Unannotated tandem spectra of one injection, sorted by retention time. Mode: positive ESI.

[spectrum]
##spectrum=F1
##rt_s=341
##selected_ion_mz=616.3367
- 127.0316,9
- 131.9715,11
- 152.0718,32
- 170.0782,16
- 188.0888,64
- 189.0952,17
- 206.1018,19
- 274.9277,10
- 287.9391,18
- 289.9382,11
- 308.9322,15
- 313.2702,96
- 314.2769,22
- 351.9478,16
- 514.2783,11
- 532.2933,61
- 533.2979,33
- 580.3268,35
- 581.3207,17
- 598.3203,49
- 599.3267,13
- 616.3336,100

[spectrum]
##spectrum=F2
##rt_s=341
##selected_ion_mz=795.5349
- 85.0233,3
- 140.0359,2
- 169.1315,2
- 189.0041,3
- 202.0886,3
- 234.0109,3
- 271.1467,2
- 300.1438,2
- 351.2057,2
- 354.3010,2
- 364.2212,2
- 382.0503,2
- 421.1587,3
- 469.0186,3
- 570.9957,2
- 574.6678,3
- 596.2891,3
- 623.8100,2
- 679.4580,3
- 733.4216,3
- 751.2383,2
- 795.5337,100

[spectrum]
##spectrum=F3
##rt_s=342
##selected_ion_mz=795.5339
- 90.1086,2
- 101.0669,2
- 127.0320,1
- 160.9479,2
- 219.0491,2
- 235.0519,2
- 276.1515,2
- 368.1548,1
- 442.3582,2
- 453.2125,2
- 463.1204,1
- 528.2708,2
- 538.5126,2
- 591.6754,2
- 642.7878,2
- 654.2692,3
- 698.1409,3
- 706.3174,1
- 766.3013,2
- 775.0698,2
- 785.0191,2
- 795.5334,100

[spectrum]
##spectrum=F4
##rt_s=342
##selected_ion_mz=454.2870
- 105.1074,5
- 110.0679,7
- 117.0868,6
- 136.0955,6
- 144.0854,6
- 173.0956,6
- 194.9229,7
- 195.0248,6
- 222.1421,5
- 266.2906,6
- 282.2721,8
- 312.2665,8
- 313.2703,100
- 314.2664,16
- 315.2730,12
- 332.9855,6
- 379.1672,8
- 383.0523,5
- 397.6541,5
- 419.3236,6
- 436.2780,7
- 452.3639,11

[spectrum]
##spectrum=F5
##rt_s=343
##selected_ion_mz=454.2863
- 83.0835,5
- 85.0999,5
- 147.1144,9
- 188.0356,4
- 210.9842,4
- 256.1204,5
- 292.2079,4
- 311.2461,8
- 312.2838,5
- 313.2685,100
- 314.2722,29
- 315.2710,8
- 331.2156,7
- 369.1540,6
- 379.2364,5
- 411.4845,5
- 423.3664,4
- 433.3907,8
- 435.5272,4
- 451.4017,7

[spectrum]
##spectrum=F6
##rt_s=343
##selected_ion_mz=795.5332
- 245.2203,3
- 271.0931,2
- 283.2531,3
- 299.2351,3
- 313.1486,2
- 325.8919,2
- 350.7439,2
- 374.1183,2
- 390.4495,3
- 468.0897,3
- 515.0428,3
- 529.2593,2
- 529.3293,2
- 539.0078,2
- 596.3187,2
- 606.5580,3
- 621.4251,3
- 623.5605,3
- 754.1607,2
- 773.1294,3
- 792.5589,3
- 795.5337,100

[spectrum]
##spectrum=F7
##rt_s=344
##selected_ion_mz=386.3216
- 85.0086,10
- 85.0291,23
- 121.0979,11
- 133.0610,18
- 135.1145,20
- 147.1080,9
- 152.0413,9
- 161.1342,12
- 201.1597,9
- 236.2107,10
- 251.1286,14
- 252.0752,10
- 255.2041,11
- 273.1713,11
- 281.1993,9
- 303.1716,12
- 316.9141,9
- 329.1867,10
- 343.1483,10
- 367.3339,9
- 368.2030,9
- 386.3206,100

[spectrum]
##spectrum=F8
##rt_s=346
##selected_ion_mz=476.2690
- 120.9641,15
- 142.0266,6
- 145.0901,6
- 154.9763,6
- 164.0076,14
- 216.9757,6
- 313.2675,21
- 314.2738,11
- 319.2354,6
- 337.2644,15
- 338.2718,7
- 350.7108,6
- 381.1023,6
- 405.8498,6
- 410.2572,9
- 427.0113,7
- 433.2279,30
- 434.2303,8
- 441.7812,9
- 443.9938,7
- 460.2510,27
- 476.2696,100

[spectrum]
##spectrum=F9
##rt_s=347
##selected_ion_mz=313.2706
- 81.0679,7
- 85.1032,8
- 95.0835,8
- 109.0991,12
- 112.0513,9
- 118.9852,7
- 121.0181,8
- 130.9986,6
- 141.0911,8
- 149.0567,95
- 154.9378,7
- 179.1783,9
- 189.2196,6
- 227.0184,6
- 228.1991,8
- 268.3192,8
- 269.1090,8
- 271.2812,9
- 273.7733,8
- 300.8902,7
- 303.1622,7
- 313.2688,100

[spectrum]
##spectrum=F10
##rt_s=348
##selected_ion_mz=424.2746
- 85.0302,6
- 97.0727,6
- 114.0337,6
- 174.9358,7
- 252.2663,31
- 253.2692,9
- 264.1232,6
- 270.2772,8
- 305.2194,6
- 365.6669,7
- 381.1425,6
- 392.0172,8
- 404.3574,14
- 405.3066,9
- 405.3551,13
- 406.2565,9
- 406.3551,16
- 408.2554,8
- 422.2795,7
- 422.3211,19
- 422.3715,16
- 424.2770,100

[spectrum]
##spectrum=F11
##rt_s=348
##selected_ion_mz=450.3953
- 134.0809,5
- 210.9640,4
- 236.1704,7
- 239.2436,5
- 257.2447,5
- 313.2697,100
- 432.3896,34
- 433.3931,6
- 448.2773,4
- 450.3976,12

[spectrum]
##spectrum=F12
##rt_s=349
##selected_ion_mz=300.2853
- 81.0694,7
- 84.9970,7
- 85.0971,6
- 131.0818,6
- 135.1155,8
- 156.0336,5
- 171.1245,7
- 173.9625,7
- 231.0507,5
- 233.2243,7
- 239.2273,5
- 253.2745,5
- 254.2832,14
- 264.2583,5
- 266.2803,5
- 267.2069,6
- 270.2760,15
- 271.2681,8
- 282.2802,28
- 283.2653,8
- 284.2881,32
- 300.2851,100

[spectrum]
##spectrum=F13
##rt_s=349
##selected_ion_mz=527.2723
- 106.0486,23
- 137.0566,5
- 142.0231,12
- 142.9355,100
- 155.0069,11
- 160.9465,19
- 182.0253,11
- 184.0692,5
- 192.9572,5
- 196.0541,5
- 197.0669,5
- 319.1428,8
- 341.3013,11
- 342.3008,8
- 354.3015,7
- 421.2644,8
- 443.1789,6
- 459.1300,6
- 474.1915,7
- 508.3018,13
- 524.3659,9
- 524.4301,8

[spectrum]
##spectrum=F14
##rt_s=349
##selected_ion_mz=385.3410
- 85.0261,74
- 86.0255,22
- 121.0979,37
- 131.0833,26
- 135.1164,34
- 144.9369,32
- 149.1288,36
- 165.1653,31
- 185.0728,33
- 193.1599,41
- 207.2111,22
- 298.1381,31
- 327.1546,31
- 327.2499,24
- 365.3047,33
- 366.3709,26
- 367.3333,100
- 368.3233,34
- 382.2680,23
- 383.2497,45
- 383.3227,39
- 385.3377,92

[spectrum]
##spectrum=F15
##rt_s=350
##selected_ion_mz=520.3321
- 104.1050,18
- 124.0975,9
- 178.0072,14
- 184.0687,45
- 184.1008,11
- 185.0728,10
- 195.0048,9
- 204.0369,10
- 212.9990,10
- 271.1278,12
- 305.9533,9
- 314.2738,11
- 335.6800,9
- 337.2610,9
- 348.3532,9
- 450.6982,10
- 467.1814,10
- 472.2563,10
- 499.2285,9
- 499.2726,11
- 517.3191,12
- 520.3296,100

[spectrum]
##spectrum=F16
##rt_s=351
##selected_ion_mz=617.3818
- 177.9701,8
- 245.9356,23
- 246.9163,14
- 267.9327,7
- 272.9381,7
- 277.0881,8
- 287.9434,21
- 290.9283,9
- 303.9151,7
- 309.9414,7
- 313.2690,20
- 329.9494,8
- 331.9472,10
- 349.9603,9
- 413.9660,11
- 476.0008,9
- 477.9852,8
- 540.0036,20
- 557.2776,8
- 558.0170,9
- 602.0219,12
- 617.3768,100

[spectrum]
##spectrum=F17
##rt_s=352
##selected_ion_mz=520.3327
- 104.1051,35
- 121.0614,7
- 123.1179,6
- 124.9960,13
- 155.9877,7
- 184.0310,7
- 184.0704,100
- 185.0746,12
- 194.1627,6
- 199.2045,7
- 207.0758,7
- 219.0104,6
- 242.0406,6
- 440.1270,7
- 464.8662,7
- 468.0690,6
- 470.0269,6
- 473.1958,7
- 477.0091,6
- 490.7390,6
- 502.3318,8
- 520.3360,66

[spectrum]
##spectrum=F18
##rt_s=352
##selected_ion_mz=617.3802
- 129.0749,8
- 177.1129,8
- 225.9315,9
- 246.9165,8
- 247.9353,12
- 267.9366,9
- 274.9292,11
- 277.0900,16
- 289.9407,14
- 290.9280,11
- 313.2606,10
- 354.9351,10
- 393.9617,21
- 455.9854,14
- 475.9857,10
- 477.9893,14
- 498.2513,8
- 525.3245,12
- 540.0010,20
- 558.0101,16
- 571.2545,8
- 617.3815,100

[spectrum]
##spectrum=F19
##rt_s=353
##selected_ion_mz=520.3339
- 87.0996,10
- 104.1039,61
- 110.9734,8
- 124.9974,12
- 137.1309,9
- 163.1250,8
- 184.0279,9
- 184.0705,100
- 185.0722,16
- 191.1741,8
- 253.1855,10
- 258.1042,8
- 332.2204,8
- 478.0831,8
- 485.1529,9
- 491.2387,8
- 502.2995,8
- 515.0604,8
- 517.3324,11
- 518.3040,9
- 518.4192,9
- 520.3333,79

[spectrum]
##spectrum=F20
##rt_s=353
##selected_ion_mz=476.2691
- 95.0918,3
- 120.9629,5
- 145.9986,3
- 164.0073,3
- 165.1665,3
- 187.0177,3
- 195.0019,3
- 262.9185,3
- 313.2726,7
- 314.2308,3
- 338.2717,3
- 339.2277,3
- 339.2876,14
- 415.2150,8
- 425.3515,3
- 433.2250,53
- 434.2250,7
- 435.2341,3
- 451.7422,4
- 456.3478,3
- 460.4150,3
- 476.2679,100

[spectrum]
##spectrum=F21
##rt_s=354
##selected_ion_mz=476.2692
- 127.0086,4
- 145.9977,5
- 164.0068,9
- 166.0929,4
- 176.9758,4
- 194.9979,6
- 205.0934,6
- 228.9834,5
- 313.2683,21
- 314.2612,6
- 314.2802,5
- 337.2693,4
- 339.2837,17
- 384.0945,4
- 411.1853,4
- 415.2155,19
- 416.2195,12
- 433.2268,59
- 434.2268,13
- 449.1912,3
- 467.2099,4
- 476.2682,100

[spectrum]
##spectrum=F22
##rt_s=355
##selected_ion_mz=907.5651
- 132.0107,6
- 163.0860,5
- 168.0780,5
- 255.1469,5
- 313.2704,66
- 314.2735,12
- 338.9659,6
- 393.2356,5
- 404.2426,5
- 436.2761,11
- 453.2819,7
- 454.2824,100
- 455.2953,25
- 469.6945,5
- 471.1973,5
- 476.2622,6
- 541.2451,6
- 574.8138,8
- 794.3074,5
- 878.6539,6
- 904.1995,7
- 907.5616,14

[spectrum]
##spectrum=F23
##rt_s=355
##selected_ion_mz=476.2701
- 95.0839,3
- 120.9652,6
- 134.8329,4
- 145.9951,5
- 164.0061,6
- 312.0749,3
- 313.2728,26
- 314.2709,4
- 315.2726,3
- 339.2804,16
- 415.2178,12
- 416.2154,3
- 433.2272,67
- 434.2323,10
- 435.2330,3
- 436.2005,3
- 443.3498,4
- 444.4000,3
- 452.2334,4
- 476.2690,100

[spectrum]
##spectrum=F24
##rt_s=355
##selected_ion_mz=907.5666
- 146.1080,5
- 239.2351,4
- 282.2733,6
- 313.2709,61
- 314.2833,11
- 393.2273,5
- 436.2733,19
- 450.2932,6
- 451.2164,4
- 453.2835,4
- 454.2164,5
- 454.2851,100
- 455.2100,4
- 455.2891,42
- 476.2688,8
- 891.2804,4

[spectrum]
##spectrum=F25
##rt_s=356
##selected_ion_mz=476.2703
- 120.9650,4
- 138.9797,3
- 145.9963,3
- 165.0882,4
- 177.8041,3
- 195.0050,3
- 197.1323,3
- 210.9589,3
- 308.2874,3
- 313.2711,19
- 314.2709,5
- 337.2732,4
- 339.2877,24
- 353.2564,5
- 364.9655,4
- 409.2160,3
- 415.2113,11
- 433.2282,59
- 434.2325,13
- 435.2381,3
- 464.2455,3
- 476.2694,100

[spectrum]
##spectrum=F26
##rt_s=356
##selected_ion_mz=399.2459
- 85.0263,15
- 86.9240,5
- 98.9831,6
- 101.0916,16
- 102.0982,6
- 124.9847,5
- 143.0078,9
- 145.0179,6
- 177.0891,8
- 185.0784,5
- 186.0591,6
- 199.0465,9
- 199.0705,65
- 200.0718,7
- 226.0930,6
- 243.0930,12
- 246.9994,5
- 267.2203,6
- 299.1546,86
- 300.1571,7
- 386.1000,5
- 399.2443,100

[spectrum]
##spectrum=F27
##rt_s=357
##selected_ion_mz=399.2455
- 98.9828,4
- 101.0956,19
- 120.0648,4
- 143.0119,8
- 199.0675,57
- 200.0770,10
- 201.1042,5
- 243.1044,4
- 299.1588,100
- 300.1610,14
- 342.1396,4
- 355.2122,5
- 397.2910,9
- 399.2472,78

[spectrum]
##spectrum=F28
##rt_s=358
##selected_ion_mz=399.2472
- 83.0827,12
- 101.0935,16
- 143.0095,12
- 151.1103,7
- 155.1385,9
- 175.1521,9
- 199.0708,71
- 225.1115,9
- 243.0954,7
- 267.0052,8
- 297.1068,7
- 299.1023,9
- 299.1565,100
- 300.1610,20
- 338.2084,6
- 355.2143,11
- 374.2268,8
- 379.1899,7
- 397.2249,7
- 397.2872,25
- 397.3533,8
- 399.2470,79

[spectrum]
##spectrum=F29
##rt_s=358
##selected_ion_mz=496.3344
- 184.0705,100
- 185.0744,6
- 496.3324,38

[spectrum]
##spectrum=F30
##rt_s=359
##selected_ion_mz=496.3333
- 124.9965,4
- 184.0707,100
- 185.0730,8
- 313.2703,4
- 496.3325,38

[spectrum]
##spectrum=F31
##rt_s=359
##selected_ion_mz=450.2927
- 278.2821,16
- 282.2747,9
- 296.2935,4
- 313.2701,100
- 393.2358,9
- 432.3869,15
- 433.3940,6
- 436.2739,19
- 450.2925,31

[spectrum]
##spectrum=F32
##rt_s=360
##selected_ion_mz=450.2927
- 155.0073,6
- 278.2807,16
- 282.2783,11
- 296.2886,4
- 313.2691,100
- 393.2349,4
- 432.3900,23
- 433.3916,6
- 436.2779,19
- 450.2935,24

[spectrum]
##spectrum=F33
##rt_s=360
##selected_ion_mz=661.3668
- 146.0881,8
- 154.9295,5
- 163.0655,5
- 221.2009,5
- 227.1031,5
- 234.9284,7
- 276.1251,6
- 344.0751,5
- 376.3051,5
- 395.7626,6
- 463.2040,8
- 469.2210,7
- 475.1112,5
- 494.1776,5
- 499.3243,8
- 518.1982,6
- 522.2185,5
- 555.1870,6
- 579.1590,6
- 611.5591,5
- 658.4149,5
- 661.3677,100

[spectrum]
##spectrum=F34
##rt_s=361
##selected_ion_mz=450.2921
- 198.0541,5
- 278.2834,14
- 282.2759,10
- 296.2894,5
- 313.2704,100
- 393.2342,7
- 432.3865,23
- 436.2746,8
- 450.2930,43

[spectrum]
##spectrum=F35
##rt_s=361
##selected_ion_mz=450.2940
- 95.0831,6
- 142.0239,7
- 278.2781,13
- 282.2757,8
- 296.2962,5
- 313.2703,100
- 393.2299,7
- 432.3882,24
- 433.3928,7
- 436.2729,18
- 448.2501,5
- 448.3798,5
- 450.2930,65

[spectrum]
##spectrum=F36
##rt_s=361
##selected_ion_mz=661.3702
- 133.0579,2
- 228.0531,3
- 229.1494,3
- 234.1567,2
- 243.8521,2
- 278.0788,2
- 312.1669,3
- 325.9221,2
- 339.1656,2
- 344.1712,2
- 434.7305,2
- 496.3415,2
- 499.3141,2
- 522.4728,2
- 524.7482,2
- 565.7012,2
- 578.8244,2
- 592.1970,2
- 609.8088,2
- 658.3571,3
- 658.8533,2
- 661.3699,100

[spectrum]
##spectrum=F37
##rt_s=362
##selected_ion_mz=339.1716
- 123.0889,6
- 136.9244,5
- 147.1163,7
- 158.9943,7
- 162.0405,5
- 167.0406,5
- 175.0809,4
- 191.0334,4
- 192.0383,5
- 195.1325,8
- 200.0371,5
- 219.0520,8
- 221.1144,5
- 228.0515,6
- 299.1652,5
- 310.8804,5
- 319.3126,6
- 332.2533,5
- 337.0980,65
- 337.2044,7
- 337.3132,5
- 339.1704,100

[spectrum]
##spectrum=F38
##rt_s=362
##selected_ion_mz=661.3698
- 117.0890,2
- 133.0754,2
- 168.2030,2
- 170.9990,1
- 179.1581,1
- 185.0361,1
- 196.9491,1
- 302.9100,1
- 315.2877,2
- 339.1614,1
- 339.6695,2
- 364.0833,2
- 405.1307,1
- 414.0453,1
- 467.2112,1
- 495.2319,2
- 499.3200,2
- 562.9528,1
- 584.2942,2
- 632.0540,1
- 658.8779,2
- 661.3708,100

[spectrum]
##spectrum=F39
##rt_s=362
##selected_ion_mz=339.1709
- 100.0750,6
- 133.0144,9
- 147.0272,6
- 155.0257,7
- 160.0341,7
- 161.0277,6
- 173.0316,6
- 176.1292,6
- 177.0096,10
- 191.0359,8
- 200.0442,6
- 204.1384,7
- 219.2576,6
- 228.0566,21
- 258.1437,6
- 267.1399,8
- 279.0496,6
- 315.2106,8
- 319.3140,11
- 337.0988,64
- 337.3252,8
- 339.1702,100

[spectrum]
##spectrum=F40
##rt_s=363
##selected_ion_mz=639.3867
- 93.0453,14
- 97.0967,9
- 127.0370,16
- 129.0518,37
- 133.0840,15
- 145.0484,30
- 163.0556,16
- 189.0647,10
- 201.0682,9
- 221.2168,8
- 303.1699,9
- 307.2579,11
- 315.2841,61
- 316.2931,8
- 349.2626,12
- 369.3369,9
- 381.0359,11
- 385.2908,100
- 427.3027,10
- 463.1494,10
- 515.3141,9
- 637.3918,10

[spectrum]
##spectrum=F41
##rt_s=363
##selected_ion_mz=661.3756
- 140.0698,7
- 155.0876,6
- 168.0643,5
- 182.0309,4
- 188.0977,4
- 220.8879,5
- 229.1595,23
- 230.1521,4
- 254.0038,5
- 272.1241,4
- 323.8589,5
- 347.0839,4
- 348.4098,5
- 383.2246,5
- 440.1581,4
- 441.2991,4
- 485.0162,5
- 570.4189,6
- 630.9971,4
- 632.9977,4
- 639.6074,4
- 661.3669,100

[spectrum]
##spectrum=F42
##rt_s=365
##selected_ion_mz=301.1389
- 86.0584,5
- 106.0697,4
- 129.1478,4
- 130.0850,7
- 148.0392,4
- 171.0027,5
- 190.0363,4
- 192.9474,3
- 196.9512,4
- 222.9852,4
- 229.1341,4
- 240.2380,5
- 246.0786,5
- 256.0363,4
- 262.1701,5
- 270.2642,5
- 271.2314,4
- 281.0814,5
- 281.1693,4
- 283.3204,3
- 297.9733,3
- 301.1381,100

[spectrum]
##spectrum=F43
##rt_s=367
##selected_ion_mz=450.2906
- 155.0115,9
- 173.0178,6
- 278.2821,27
- 279.2855,5
- 282.2812,17
- 313.2690,100
- 319.3088,7
- 388.2232,4
- 400.0452,4
- 412.0753,4
- 432.2804,11
- 432.3383,4
- 432.3887,32
- 433.3852,4
- 436.2787,18
- 448.2566,4
- 448.3422,4
- 450.2941,63

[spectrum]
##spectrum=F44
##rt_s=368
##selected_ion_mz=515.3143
- 95.0839,2
- 104.1036,10
- 130.0939,2
- 140.0632,2
- 155.0148,2
- 163.1193,2
- 198.0801,2
- 213.9462,2
- 301.1359,2
- 309.6732,2
- 313.2702,3
- 360.2591,2
- 402.7071,2
- 408.0134,2
- 432.7524,2
- 438.2651,2
- 459.2423,15
- 460.2491,3
- 512.3038,5
- 513.2979,3
- 513.8069,7
- 515.3120,100

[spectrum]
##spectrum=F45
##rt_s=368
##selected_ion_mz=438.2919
- 125.0601,10
- 144.1060,11
- 147.0904,11
- 155.0120,16
- 198.0461,15
- 221.0766,11
- 223.1316,10
- 253.1162,14
- 265.2284,11
- 266.2825,36
- 267.2840,15
- 284.2909,17
- 285.2991,20
- 292.2878,10
- 299.2543,57
- 319.2999,13
- 364.2582,10
- 386.7081,11
- 407.3722,11
- 419.3828,12
- 436.3446,10
- 438.2905,100

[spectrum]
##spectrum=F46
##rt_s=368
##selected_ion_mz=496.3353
- 104.1054,23
- 124.9983,4
- 184.0712,45
- 185.0754,3
- 313.2699,2
- 478.3239,4
- 496.3354,100

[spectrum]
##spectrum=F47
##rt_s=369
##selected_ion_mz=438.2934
- 81.0697,6
- 104.1055,6
- 140.9900,7
- 176.1193,7
- 180.1035,7
- 226.0795,6
- 235.1184,7
- 266.2766,38
- 267.2859,13
- 268.2632,8
- 269.0356,11
- 299.2059,7
- 299.2536,20
- 353.6939,6
- 362.8621,7
- 379.2148,8
- 397.0286,7
- 418.3777,17
- 419.3583,8
- 436.2962,12
- 436.3884,10
- 438.2949,100

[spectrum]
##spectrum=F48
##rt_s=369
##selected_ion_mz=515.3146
- 86.0925,9
- 104.1048,20
- 131.0474,5
- 162.1131,12
- 167.0401,6
- 182.0250,9
- 265.1349,6
- 312.8663,6
- 313.2714,9
- 315.0869,6
- 339.2066,5
- 340.2852,7
- 350.6915,7
- 356.3477,6
- 362.2559,6
- 425.2115,7
- 449.7210,6
- 459.0253,8
- 459.2395,37
- 484.6667,6
- 492.2974,7
- 515.3163,100

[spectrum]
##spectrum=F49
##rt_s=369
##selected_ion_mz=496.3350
- 86.0965,3
- 104.1057,20
- 124.9975,3
- 184.0713,54
- 185.0737,4
- 313.2725,2
- 478.3206,4
- 496.3356,100

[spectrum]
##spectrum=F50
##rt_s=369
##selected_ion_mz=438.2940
- 133.0818,5
- 134.0262,5
- 138.0281,5
- 198.0518,4
- 201.9600,5
- 266.2798,39
- 267.2847,9
- 268.2617,7
- 284.2877,12
- 285.2941,7
- 287.0718,5
- 299.2076,4
- 299.2582,13
- 379.2175,6
- 395.2657,5
- 419.3505,7
- 420.2831,12
- 422.2573,4
- 423.2694,5
- 436.2871,5
- 436.3901,6
- 438.2952,100

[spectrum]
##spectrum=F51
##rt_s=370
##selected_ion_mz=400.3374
- 85.0278,23
- 86.0358,8
- 129.0449,6
- 134.0656,6
- 151.9793,8
- 159.0840,6
- 188.0145,7
- 199.0718,8
- 201.0763,8
- 270.9297,6
- 279.1456,7
- 282.9010,10
- 295.9574,10
- 307.1961,9
- 330.9015,8
- 333.1487,7
- 339.2148,7
- 352.1829,15
- 366.9878,10
- 385.3431,8
- 398.3239,27
- 400.3393,100

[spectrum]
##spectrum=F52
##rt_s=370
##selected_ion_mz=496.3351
- 86.0956,3
- 104.1055,20
- 124.9986,3
- 184.0713,50
- 185.0729,3
- 313.2712,3
- 478.3242,4
- 496.3352,100

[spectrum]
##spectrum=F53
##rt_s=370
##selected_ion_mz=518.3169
- 86.0880,7
- 104.1050,36
- 114.1361,6
- 146.9807,13
- 184.0733,24
- 313.2710,9
- 335.2562,5
- 359.1702,6
- 408.3810,5
- 428.0222,5
- 459.2416,52
- 460.2537,25
- 464.5258,6
- 469.0184,5
- 478.2509,6
- 478.5496,5
- 515.2972,7
- 515.3218,6
- 515.3873,5
- 515.8084,7
- 516.3173,13
- 518.3148,100

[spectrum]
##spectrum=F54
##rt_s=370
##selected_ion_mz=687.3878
- 98.1019,3
- 133.9633,4
- 187.0634,3
- 267.2594,3
- 328.0886,4
- 334.9134,6
- 369.3368,4
- 370.2034,5
- 390.3941,4
- 401.9790,5
- 415.1413,3
- 438.0744,3
- 441.1980,3
- 449.1818,3
- 482.2564,3
- 531.7393,3
- 540.8405,5
- 541.3360,3
- 647.2908,4
- 648.2183,4
- 684.8963,4
- 687.3878,100

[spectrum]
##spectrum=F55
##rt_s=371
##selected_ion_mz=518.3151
- 86.0946,6
- 97.0607,3
- 104.0817,6
- 104.1048,30
- 146.9804,7
- 162.1156,3
- 184.0695,9
- 236.0138,4
- 276.0421,3
- 299.1465,3
- 313.2763,7
- 355.2712,3
- 357.2886,3
- 419.2720,3
- 457.1443,3
- 459.2445,49
- 460.2451,13
- 474.7019,4
- 515.3118,9
- 515.8035,3
- 516.3193,7
- 518.3138,100

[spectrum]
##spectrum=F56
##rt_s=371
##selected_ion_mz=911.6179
- 140.0748,5
- 175.0767,5
- 289.1818,6
- 313.2734,10
- 339.2904,6
- 367.3299,5
- 409.3712,6
- 456.3054,5
- 476.2639,20
- 507.8069,6
- 552.0659,5
- 574.9300,6
- 577.2609,6
- 647.2866,5
- 865.1310,5
- 868.0674,6
- 887.9878,6
- 892.4568,6
- 894.2463,5
- 907.6530,8
- 908.6916,6
- 911.6174,100

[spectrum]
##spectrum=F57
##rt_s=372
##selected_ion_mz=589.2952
- 104.1046,12
- 176.0886,11
- 180.0998,76
- 192.8875,10
- 213.1012,10
- 263.1170,8
- 271.1474,9
- 299.1331,100
- 301.1121,9
- 301.1540,51
- 302.1552,16
- 303.1670,59
- 313.2716,10
- 343.1647,13
- 344.1616,10
- 360.3894,8
- 464.2152,17
- 466.2395,8
- 522.3069,8
- 532.2979,8
- 547.1851,10
- 589.2867,19

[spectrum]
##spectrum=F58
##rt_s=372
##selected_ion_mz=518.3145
- 86.0951,8
- 104.1042,53
- 105.1083,7
- 120.9346,9
- 154.9454,7
- 184.0669,9
- 269.2799,7
- 313.2705,12
- 321.6944,6
- 335.2268,7
- 341.1246,8
- 361.6888,7
- 401.1738,6
- 415.2184,7
- 446.9546,6
- 450.9511,8
- 459.2468,100
- 460.2542,25
- 461.2046,8
- 477.2511,7
- 515.8176,9
- 518.3187,98

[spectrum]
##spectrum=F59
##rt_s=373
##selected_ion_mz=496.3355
- 86.0955,3
- 104.1055,21
- 124.9983,4
- 184.0713,54
- 185.0735,5
- 478.3227,4
- 496.3355,100

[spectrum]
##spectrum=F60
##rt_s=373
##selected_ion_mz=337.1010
- 109.0731,5
- 117.9905,4
- 137.1319,4
- 154.9432,5
- 173.9551,4
- 222.0295,5
- 235.1471,6
- 240.0197,5
- 254.0691,4
- 257.1317,5
- 266.2552,4
- 273.1160,4
- 280.0429,4
- 287.2482,6
- 296.2216,7
- 297.3582,4
- 314.6893,6
- 319.3189,8
- 327.1708,8
- 331.6509,5
- 335.1756,4
- 337.0995,100

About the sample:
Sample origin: Homo sapiens
Instrument: impact
Clinical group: healthy
Material: feces
Method: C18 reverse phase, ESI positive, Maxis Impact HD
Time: day 18
Extract: ethanol-water (9:1)
Study: Malawi Legume Study
Repository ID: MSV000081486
